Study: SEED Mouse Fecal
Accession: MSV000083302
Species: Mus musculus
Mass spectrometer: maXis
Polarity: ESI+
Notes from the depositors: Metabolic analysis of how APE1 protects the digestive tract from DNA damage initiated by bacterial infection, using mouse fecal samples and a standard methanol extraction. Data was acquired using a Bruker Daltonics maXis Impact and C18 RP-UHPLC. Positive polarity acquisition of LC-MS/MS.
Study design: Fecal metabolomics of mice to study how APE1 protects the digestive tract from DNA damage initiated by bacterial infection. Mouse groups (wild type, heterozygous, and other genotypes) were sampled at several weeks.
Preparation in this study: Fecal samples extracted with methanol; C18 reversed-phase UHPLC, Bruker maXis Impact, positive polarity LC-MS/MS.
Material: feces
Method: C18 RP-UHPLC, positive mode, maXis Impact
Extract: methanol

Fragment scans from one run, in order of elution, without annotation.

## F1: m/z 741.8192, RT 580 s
strong (>30%): 741.817
weak (<5%): 99.079 117.090 123.040 175.131 181.082 195.096 197.074 209.076 253.104 255.117 311.146 369.181 385.176

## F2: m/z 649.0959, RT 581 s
strong (>30%): 649.095
medium (5-30%): 123.041 329.154
weak (<5%): 117.089 137.055 181.082 195.096 197.078 209.077 211.091 237.109 295.150 311.144 389.247

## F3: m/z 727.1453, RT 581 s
strong (>30%): 727.143
weak (<5%): 99.079 117.089 123.039 137.056 175.131 181.081 223.090 255.118 329.154 447.284 723.458 725.228 725.471

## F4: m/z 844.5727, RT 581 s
strong (>30%): 844.573
weak (<5%): 117.090 175.131 197.078 389.247 447.289 505.335 563.370 621.412 679.457 737.500 790.183 790.516 795.539

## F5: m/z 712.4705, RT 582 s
strong (>30%): 712.466
weak (<5%): 115.074 117.090 123.040 137.056 175.131 181.082 197.076 209.077 211.091 255.118 329.156 369.184 397.180

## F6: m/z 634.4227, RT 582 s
strong (>30%): 634.420
medium (5-30%): 123.041 137.055 197.076 329.156 631.403 631.652 631.903 632.151
weak (<5%): 181.081 255.118 447.287 631.514 632.410

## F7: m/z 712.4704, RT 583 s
strong (>30%): 712.467
weak (<5%): 117.090 123.041 137.056 175.130 181.081 197.077 209.077 211.094 223.092 237.107 255.116 329.155 447.285

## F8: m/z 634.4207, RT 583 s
strong (>30%): 634.420
medium (5-30%): 123.041 137.056 181.082 197.078 209.077 329.154 631.405 631.654 631.905
weak (<5%): 195.097 221.113 255.117 389.245

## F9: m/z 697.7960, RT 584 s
strong (>30%): 697.793
weak (<5%): 99.080 115.074 117.090 123.040 137.057 175.132 181.081 193.082 209.075 223.092 271.114 329.158 361.217

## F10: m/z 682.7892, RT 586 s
strong (>30%): 682.785
medium (5-30%): 123.041 679.186 679.435 679.684
weak (<5%): 115.075 117.091 175.130 181.082 193.083 195.097 197.077 255.120 679.941

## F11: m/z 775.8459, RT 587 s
strong (>30%): 775.843
weak (<5%): 117.091 123.040 133.085 137.057 175.131 193.082 195.103 197.077 255.119 329.153 459.219 721.807 773.579

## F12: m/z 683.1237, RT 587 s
strong (>30%): 683.121
medium (5-30%): 123.041
weak (<5%): 117.091 137.056 175.134 181.084 197.078 209.078 255.120 329.154 389.250 447.292 505.331 679.445

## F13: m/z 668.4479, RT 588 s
strong (>30%): 668.444
medium (5-30%): 123.041 666.697 666.943
weak (<5%): 99.080 117.091 137.057 175.132 181.082 193.083 237.110 255.118 329.154 666.449

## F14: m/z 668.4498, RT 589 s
strong (>30%): 668.447
medium (5-30%): 666.699
weak (<5%): 117.091 123.042 175.134 181.086 193.084 197.078 235.128 237.106 329.157 389.250 447.289 666.448

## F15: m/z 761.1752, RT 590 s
strong (>30%): 761.172
weak (<5%): 117.090 123.042 137.056 181.084 193.083 195.101 197.080 209.078 211.095 237.109 255.120 329.160 759.606

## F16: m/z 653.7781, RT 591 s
strong (>30%): 653.773
weak (<5%): 123.041 137.057 175.133 181.085 197.077 209.078 211.095 237.112 329.158 351.179 389.254 447.293 505.335

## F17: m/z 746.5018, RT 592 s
strong (>30%): 746.498
weak (<5%): 117.092 123.041 137.057 175.133 181.084 195.102 197.078 255.121 329.160 385.180 387.200 447.292 505.334

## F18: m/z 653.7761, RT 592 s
strong (>30%): 653.774
weak (<5%): 117.092 123.042 181.084 193.083 195.100 197.081 237.112 295.151 313.162 329.157 349.200 389.253 447.294

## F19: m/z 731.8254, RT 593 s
strong (>30%): 731.823
weak (<5%): 99.081 115.075 117.091 123.042 137.058 175.133 193.085 195.101 197.079 209.078 211.094 295.154 329.159

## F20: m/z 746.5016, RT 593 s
strong (>30%): 746.499
weak (<5%): 117.091 123.043 175.133 181.084 195.100 197.079 209.079 237.109 255.121 329.156 385.186 447.294 505.327

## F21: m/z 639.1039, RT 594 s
strong (>30%): 639.101
medium (5-30%): 123.043
weak (<5%): 115.077 117.091 137.057 181.087 195.100 197.079 209.080 237.112 255.123 323.147 329.159 447.295

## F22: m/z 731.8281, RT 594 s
strong (>30%): 731.826
weak (<5%): 99.082 115.077 117.091 123.043 137.058 175.135 181.085 195.101 209.080 255.122 329.161 505.331 563.378

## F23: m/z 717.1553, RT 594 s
strong (>30%): 717.151
weak (<5%): 117.092 123.043 133.089 137.059 181.084 197.080 329.159 713.981 714.234 714.481 714.731 715.464 715.585

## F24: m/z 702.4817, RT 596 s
strong (>30%): 702.476
weak (<5%): 117.091 123.042 137.059 175.134 181.086 195.101 197.081 209.081 251.129 255.123 329.160 699.565 700.454

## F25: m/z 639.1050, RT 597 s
strong (>30%): 639.104
medium (5-30%): 123.043 137.058 193.085 195.102 197.080 209.081 255.122 329.159
weak (<5%): 181.086 183.066 223.096 237.111 341.159

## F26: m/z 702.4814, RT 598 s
strong (>30%): 702.479
weak (<5%): 117.094 123.044 137.059 175.134 197.081 209.081 237.112 255.123 329.159 447.299 505.339 700.459 700.708

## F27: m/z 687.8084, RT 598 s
strong (>30%): 687.803
medium (5-30%): 329.159 685.580
weak (<5%): 117.093 123.043 137.059 175.134 181.086 197.082 209.080 255.123 311.149 447.301 685.439

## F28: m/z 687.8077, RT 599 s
strong (>30%): 687.804
weak (<5%): 117.093 123.043 137.060 175.135 181.086 197.081 255.124 329.162 389.260 447.298 505.343 685.445 685.582

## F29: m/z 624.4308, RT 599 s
strong (>30%): 622.037
medium (5-30%): 540.013 624.430
weak (<5%): 477.996

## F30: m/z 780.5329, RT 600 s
strong (>30%): 780.531
weak (<5%): 87.046 99.082 117.093 123.043 137.060 175.134 181.086 193.086 197.082 255.126 329.162 399.210 403.201
